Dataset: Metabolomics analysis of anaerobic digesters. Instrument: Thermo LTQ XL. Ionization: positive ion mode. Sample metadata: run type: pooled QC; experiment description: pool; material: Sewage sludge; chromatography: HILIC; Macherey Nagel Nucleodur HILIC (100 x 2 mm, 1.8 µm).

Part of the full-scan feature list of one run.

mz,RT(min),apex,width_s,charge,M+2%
74.096,10.35,6.7e4,16,-,-
281.189,10.35,5.8e4,9,-,-
346.163,10.35,5.8e4,11,-,-
378.980,10.35,2.3e4,12,-,-
289.113,10.35,2.1e4,7,-,-
199.039,10.35,1.9e4,13,-,-
320.103,10.35,1.6e4,5,-,-
286.097,10.35,1.4e4,8,-,-
553.209,10.35,1.3e4,9,-,-
64.015,10.36,4.1e5,4,-,-
176.139,10.36,3.0e5,8,-,-
181.028,10.36,8.2e4,12,-,-
609.175,10.36,2.0e4,10,-,-
226.122,10.36,1.7e4,9,-,-
330.151,10.36,1.5e4,17,-,-
194.117,10.36,1.2e4,14,-,-
138.938,10.36,1.1e4,12,-,-
136.940,10.38,8.6e4,10,-,-
116.070,10.38,6.5e4,7,-,-
192.141,10.38,6.0e4,15,-,-
81.988,10.38,3.8e4,15,-,-
178.125,10.38,2.8e4,14,-,-
218.033,10.38,2.6e4,11,-,-
196.952,10.38,2.5e4,11,-,-
260.044,10.38,1.6e4,12,-,-
523.302,10.38,1.6e4,23,-,-
567.328,10.38,1.5e4,16,-,-
384.082,10.38,1.4e4,6,-,-
581.702,10.38,1.2e4,5,3,-
363.005,10.39,5.5e4,5,-,-
158.996,10.39,4.7e4,14,-,-
266.157,10.39,9.3e3,8,-,-
180.987,10.41,1.5e4,6,-,-
96.921,10.41,1.3e4,5,-,-
240.999,10.42,3.4e4,5,-,-
450.648,10.42,3.2e4,4,-,-
222.005,10.42,3.0e4,12,-,-
419.276,10.42,2.5e4,6,-,-
140.068,10.43,2.8e5,4,-,-
347.032,10.43,1.9e5,9,1,8
593.201,10.43,1.5e5,4,1,-
180.978,10.43,7.9e4,10,-,-
156.042,10.43,3.7e4,7,-,-
122.964,10.43,2.9e4,16,-,-
463.303,10.43,2.5e4,11,-,-
218.943,10.43,2.1e4,5,-,-
277.062,10.45,1.0e5,6,-,-
299.044,10.45,8.3e4,10,-,-
568.176,10.45,4.6e4,8,-,-
346.052,10.45,3.1e4,9,-,-
375.251,10.45,2.4e4,4,-,-
451.017,10.46,2.7e4,23,-,-
406.073,10.46,1.6e4,4,-,-
173.787,10.46,1.5e4,11,-,-
369.014,10.48,6.4e4,11,-,-
82.945,10.48,3.1e4,22,-,-
106.996,10.48,2.1e4,6,-,-
308.087,10.48,1.6e4,7,-,-
261.094,10.49,6.8e4,12,-,-
332.074,10.49,2.2e4,6,-,-
308.089,10.49,2.0e4,6,-,-
65.012,10.51,3.1e4,42,-,-
240.103,10.51,2.7e4,8,-,-
521.167,10.51,2.4e4,11,-,-
262.085,10.51,1.9e4,7,-,-
413.084,10.51,1.6e4,4,-,-
186.990,10.52,1.1e5,11,-,-
499.186,10.52,4.0e4,8,-,-
530.981,10.52,2.3e4,4,-,-
285.976,10.52,1.5e4,7,-,-
330.061,10.52,1.5e4,8,-,-
693.086,10.54,4.0e4,15,-,-
543.150,10.54,2.9e4,9,-,-
447.076,10.55,3.0e5,13,1,-
62.981,10.55,3.0e4,9,-,-
477.205,10.55,2.9e4,10,-,-
529.078,10.57,1.1e5,14,-,-
611.082,10.57,7.6e4,14,-,-
381.047,10.57,3.5e4,11,-,-
146.094,10.57,2.0e4,13,-,-
268.985,10.58,3.7e4,5,-,-
64.030,10.58,3.6e4,10,-,-
408.960,10.58,3.3e4,11,-,-
186.991,10.59,1.6e5,17,-,-
188.999,10.59,8.8e4,35,-,-
187.003,10.59,6.1e4,25,-,-
239.118,10.59,2.3e4,10,-,-
186.970,10.59,2.0e4,5,-,-
551.354,10.59,2.0e4,6,-,-
194.620,10.59,1.5e4,15,-,-
82.026,10.61,1.0e5,21,-,-
268.988,10.61,4.1e4,18,-,-
254.983,10.61,2.4e4,21,-,-
106.996,10.62,5.2e4,31,-,-
187.069,10.62,3.9e4,37,-,-
326.067,10.62,2.4e4,17,-,-
104.977,10.64,9.6e4,3,-,-
140.068,10.64,8.6e4,19,-,-
241.111,10.64,1.7e4,7,-,-
105.242,10.64,1.5e4,6,-,-
186.921,10.65,3.6e4,36,-,-
105.039,10.65,2.0e4,12,-,-
105.020,10.65,1.5e4,9,-,-
120.966,10.67,3.8e5,5,-,-
186.975,10.67,2.5e4,18,-,-
269.127,10.67,2.1e4,31,-,-
271.002,10.68,8.0e4,27,-,-
186.987,10.68,6.6e4,11,-,-
325.072,10.68,4.1e4,8,-,-
268.935,10.68,2.5e4,18,-,-
283.049,10.68,2.4e4,15,-,-
286.971,10.68,2.1e4,6,-,-
517.012,10.68,1.7e4,17,-,-
269.011,10.70,3.3e4,28,-,-
310.100,10.70,2.2e4,9,-,-
597.010,10.72,2.2e5,24,-,-
351.011,10.72,3.5e4,17,-,-
105.007,10.74,9.2e4,9,-,-
516.010,10.74,7.5e4,25,-,-
761.019,10.74,4.4e4,19,-,-
64.008,10.74,3.8e4,33,-,-
64.023,10.74,3.6e4,11,-,-
353.006,10.74,3.4e4,30,-,-
61.310,10.74,2.7e4,44,-,-
308.103,10.74,2.4e4,10,-,-
105.016,10.74,2.3e4,17,-,-
105.039,10.74,2.0e4,9,-,-
104.743,10.74,1.5e4,9,-,-
104.988,10.75,1.0e5,10,-,-
187.007,10.75,3.9e4,10,-,-
456.967,10.75,1.6e4,11,-,-
105.000,10.77,4.0e4,15,-,-
104.982,10.77,3.6e4,25,-,-
268.984,10.77,3.3e4,40,-,-
104.968,10.77,2.1e4,21,-,-
679.016,10.78,1.0e5,21,1,-
187.032,10.78,3.5e4,14,-,-
268.979,10.78,3.1e4,4,-,-
186.972,10.78,2.9e4,5,-,-
268.871,10.78,2.0e4,26,-,-
194.618,10.78,1.7e4,32,-,-
598.014,10.80,4.5e4,13,-,-
326.957,10.80,4.3e4,44,-,-
325.072,10.80,4.1e4,10,-,-
576.086,10.80,2.8e4,24,-,-
268.976,10.81,5.1e4,16,-,-
66.149,10.81,2.2e4,26,-,-
612.984,10.81,1.8e4,5,-,-
146.019,10.83,3.8e5,37,-,-
226.988,10.83,7.5e4,56,-,-
186.980,10.83,3.0e4,11,-,-
186.991,10.84,1.4e5,15,-,-
428.055,10.84,2.0e4,10,-,-
419.278,10.84,1.9e4,9,-,-
128.953,10.86,6.4e4,45,-,-
408.960,10.86,3.6e4,29,-,-
165.016,10.86,2.3e4,5,-,-
187.000,10.87,1.2e5,24,-,-
105.007,10.87,6.8e4,10,-,-
186.978,10.87,5.4e4,5,-,-
187.012,10.87,2.5e4,17,-,-
105.039,10.87,1.9e4,7,-,-
164.029,10.87,1.9e4,10,-,-
104.968,10.87,1.8e4,10,-,-
331.081,10.88,4.7e4,41,-,-
615.184,10.88,3.0e4,55,-,-
325.073,10.90,4.1e4,20,-,-
181.028,10.91,2.3e4,5,-,-
198.185,10.91,2.2e4,10,-,-
246.924,10.93,1.9e5,9,-,-
328.927,10.93,1.4e5,11,-,-
82.026,10.93,1.0e5,31,-,-
130.159,10.93,1.9e4,26,-,-
142.938,10.94,2.9e5,12,-,-
162.951,10.94,6.5e4,44,-,-
410.930,10.94,5.2e4,16,-,-
64.020,10.94,2.0e4,6,-,-
551.355,10.94,1.9e4,41,-,-
268.980,10.94,1.7e4,14,-,-
64.015,10.97,1.6e5,15,-,-
82.945,10.97,4.8e4,36,-,-
448.978,10.97,4.5e4,44,-,-
492.932,10.99,3.8e4,11,-,-
80.948,11.00,1.6e5,66,-,-
258.131,11.00,6.4e4,7,-,-
374.963,11.00,3.4e4,42,-,-
164.110,11.01,3.5e5,18,-,-
530.981,11.01,3.3e4,23,-,-
594.204,11.01,3.2e4,31,-,-
597.172,11.01,2.3e4,37,-,-
595.198,11.01,2.2e4,57,-,-
66.149,11.01,1.9e4,19,-,-
121.974,11.01,1.7e4,7,-,-
246.951,11.03,3.9e4,45,-,-
576.086,11.03,3.7e4,32,-,-
186.976,11.03,2.0e4,9,-,-
414.078,11.03,1.8e4,17,-,-
330.060,11.03,1.8e4,6,-,-
164.948,11.03,1.6e4,17,-,-
287.116,11.04,5.1e4,24,-,-
62.981,11.04,3.7e4,23,-,-
658.090,11.04,2.4e4,20,-,-
178.126,11.04,2.1e4,6,-,-
93.808,11.04,1.9e4,58,-,-
104.945,11.04,9.6e3,8,-,-
79.989,11.06,4.3e5,15,-,-
186.991,11.06,1.5e5,5,-,-
165.010,11.06,3.7e4,17,-,-
106.971,11.06,3.4e4,37,-,-
413.084,11.06,2.1e4,19,-,-
311.095,11.06,2.0e4,30,-,-
268.987,11.06,1.7e4,12,-,-
244.954,11.07,1.1e5,59,-,-
105.008,11.07,3.2e4,4,-,-
495.086,11.07,1.7e4,16,-,-
164.029,11.07,1.4e4,10,-,-
104.972,11.07,1.4e4,9,-,-
60.044,11.09,3.3e5,9,-,-
104.976,11.10,3.0e4,7,-,-
392.096,11.10,1.9e4,12,-,-
180.894,11.10,1.7e4,17,-,-
268.992,11.12,4.9e4,17,-,-
105.007,11.12,2.6e4,6,-,-
458.637,11.12,2.4e4,12,-,-
292.959,11.13,5.2e4,51,-,-
187.008,11.13,2.4e4,14,-,-
451.649,11.13,1.7e4,17,-,-
121.974,11.13,1.6e4,10,-,-
331.081,11.15,4.8e4,25,-,-
262.897,11.15,1.7e4,12,-,-
186.992,11.16,1.2e5,5,-,-
344.984,11.16,9.3e4,90,-,-
187.003,11.16,4.4e4,17,-,-
308.088,11.16,3.1e4,17,-,-
310.099,11.16,2.7e4,54,-,-
64.001,11.16,2.4e4,38,-,-
187.005,11.16,2.0e4,4,-,-
463.625,11.17,3.0e4,8,2,-
106.996,11.17,2.6e4,15,-,-
450.649,11.19,5.1e4,26,-,-
391.103,11.19,2.3e4,23,-,-
269.126,11.19,1.2e4,10,-,-
268.973,11.19,1.1e4,8,-,-
88.075,11.20,5.5e4,11,-,-
460.622,11.20,1.6e4,37,-,-
426.987,11.23,3.8e4,26,-,-
203.972,11.23,3.3e4,30,-,-
453.634,11.23,1.2e4,8,-,-
140.068,11.25,3.5e4,17,-,-
483.622,11.25,2.5e4,33,-,-
414.078,11.25,1.7e4,8,-,-
120.101,11.25,1.6e4,5,-,-
106.086,11.25,1.4e4,11,-,-
366.975,11.26,1.3e5,71,-,-
287.117,11.26,1.0e5,18,-,-
122.964,11.26,3.6e4,12,-,-
447.076,11.26,1.5e4,7,-,-
390.099,11.28,2.0e5,70,-,-
285.975,11.28,2.4e4,47,-,-
308.933,11.28,1.9e4,40,-,-
330.060,11.28,1.9e4,11,-,-
269.008,11.28,1.5e4,6,-,-
368.974,11.28,1.4e4,26,-,-
99.360,11.28,1.2e4,14,-,-
494.083,11.29,1.1e5,58,-,-
246.924,11.29,2.6e4,17,-,-
173.787,11.29,2.0e4,45,-,-
164.947,11.29,1.9e4,35,-,-
186.976,11.29,1.6e4,20,-,-
375.250,11.29,1.6e4,9,-,-
412.081,11.31,2.1e5,62,-,-
308.088,11.31,3.0e4,25,-,-
187.000,11.32,5.3e4,7,-,-
308.105,11.32,2.5e4,8,-,-
539.255,11.32,2.1e4,11,-,-
580.257,11.32,1.6e4,10,-,-
594.205,11.34,2.4e4,11,-,-
279.159,11.34,1.1e4,14,-,-
325.072,11.35,5.3e4,25,-,-
326.067,11.35,3.9e4,29,-,-
156.042,11.35,2.5e4,21,-,-
96.922,11.35,2.4e4,10,-,-
106.971,11.35,2.1e4,40,-,-
194.618,11.35,1.2e4,17,-,-
104.977,11.36,3.2e4,8,-,-
332.074,11.36,3.2e4,34,-,-
101.071,11.36,1.6e4,12,-,-
453.083,11.38,1.8e4,21,-,-
452.634,11.39,4.3e4,22,-,-
371.079,11.39,2.1e4,22,-,-
498.254,11.39,1.0e4,7,-,-
96.921,11.41,2.3e4,15,-,-
186.987,11.42,2.3e4,6,-,-
242.962,11.42,2.3e4,41,-,-
187.004,11.42,2.1e4,10,-,-
120.964,11.42,1.8e4,6,-,-
464.125,11.42,1.4e4,8,-,-
262.925,11.42,1.2e4,5,-,-
82.945,11.44,3.2e4,21,-,-
180.894,11.44,1.5e4,19,-,-
277.062,11.44,1.3e4,13,-,-
81.988,11.45,5.0e4,12,-,-
286.970,11.45,3.8e4,17,-,-
106.971,11.45,2.4e4,14,-,-
121.974,11.45,1.9e4,29,-,-
287.117,11.47,1.5e5,22,-,-
204.967,11.47,3.9e4,41,-,-
320.094,11.47,3.8e4,18,-,-
62.981,11.47,3.7e4,18,-,-
413.084,11.47,2.3e4,8,-,-
268.103,11.47,1.9e4,22,-,-
262.897,11.47,1.3e4,8,-,-
658.091,11.47,9.8e3,7,-,-
60.044,11.48,3.9e5,18,-,-
186.992,11.48,6.5e4,12,-,-
324.063,11.48,1.8e4,11,-,-
169.063,11.48,1.3e4,7,-,-
240.109,11.48,1.3e4,8,-,-
77.071,11.48,1.3e4,14,-,-
299.043,11.48,1.0e4,9,-,-
495.087,11.51,1.1e4,9,-,-
491.609,11.53,1.6e4,7,-,-
262.981,11.54,1.0e5,106,-,-
594.205,11.54,2.7e4,13,-,-
98.919,11.54,1.7e4,30,-,-
78.955,11.54,1.6e4,8,-,-
413.079,11.54,1.2e4,6,-,-
118.086,11.54,1.1e4,10,-,-
218.033,11.55,1.9e4,17,-,-
114.091,11.55,1.1e4,5,-,-
105.042,11.57,2.5e5,6,-,-
308.103,11.57,3.8e4,25,-,-
510.057,11.57,1.7e4,38,-,-
65.012,11.57,1.6e4,33,-,-
392.095,11.57,1.4e4,13,-,-
453.136,11.57,1.2e4,14,-,-
568.332,11.57,1.1e4,12,-,-
348.048,11.57,9.6e3,15,-,-
382.950,11.58,2.1e4,22,-,-
451.616,11.58,1.5e4,14,-,-
367.979,11.58,1.5e4,8,-,-
201.026,11.58,1.4e4,11,-,-
186.988,11.58,1.4e4,6,-,-
406.072,11.60,5.1e4,23,-,-
288.117,11.60,2.4e4,7,-,-
610.179,11.60,1.6e4,15,-,-
311.095,11.60,1.5e4,11,-,-
388.036,11.60,1.1e4,8,-,-
428.055,11.61,4.0e4,26,-,-
268.097,11.61,3.0e4,21,1,-
308.089,11.63,2.8e4,13,-,-
330.060,11.63,1.3e4,14,-,-
471.613,11.63,1.2e4,12,-,-
300.946,11.64,6.7e4,42,-,-
386.073,11.64,1.5e4,22,-,-
148.060,11.66,3.7e4,12,-,-
192.024,11.67,1.0e4,8,-,-
234.917,11.69,9.6e3,6,-,-
346.052,11.70,8.2e4,46,-,-
128.953,11.70,2.7e4,8,-,-
286.106,11.70,2.7e4,18,-,-
165.109,11.72,3.0e4,32,-,-
276.901,11.72,1.1e4,31,-,-
214.084,11.72,9.1e3,11,-,-
325.073,11.73,8.9e4,21,-,-
142.938,11.73,1.8e4,11,-,-
218.943,11.74,1.3e5,57,-,-
609.175,11.74,5.6e4,67,-,-
144.927,11.74,2.1e4,22,-,-
324.075,11.74,1.9e4,55,-,-
375.250,11.74,1.5e4,28,-,-
217.105,11.74,1.1e4,11,-,-
60.044,11.77,4.3e5,5,-,-
326.067,11.79,6.2e4,32,-,-
106.971,11.79,1.6e4,9,-,-
435.250,11.79,1.6e4,24,-,-
104.070,11.79,1.2e4,7,-,-
176.139,11.79,9.4e3,8,-,-
246.950,11.79,8.4e3,8,-,-
325.072,11.80,8.5e4,11,-,-
360.958,11.80,3.3e4,34,-,-
260.928,11.80,3.1e4,33,-,-
220.941,11.80,2.4e4,9,-,-
62.981,11.80,1.6e4,40,-,-
122.945,11.80,1.4e4,34,-,-
269.101,11.80,1.1e4,7,-,-
164.112,11.82,2.1e4,6,-,-
217.061,11.83,1.1e5,15,-,-
239.043,11.83,2.8e4,11,-,-
302.944,11.83,1.0e4,12,-,-
156.042,11.86,2.5e4,19,-,-
196.083,11.86,1.5e4,24,-,-
153.063,11.86,1.2e4,10,-,-
96.921,11.88,5.9e4,18,-,-
74.096,11.88,4.4e4,27,-,-
212.106,11.88,3.7e4,17,-,-
78.955,11.88,2.2e4,19,-,-
105.042,11.89,2.4e5,22,-,-
180.987,11.89,6.4e4,10,-,-
112.895,11.89,2.9e4,31,-,-
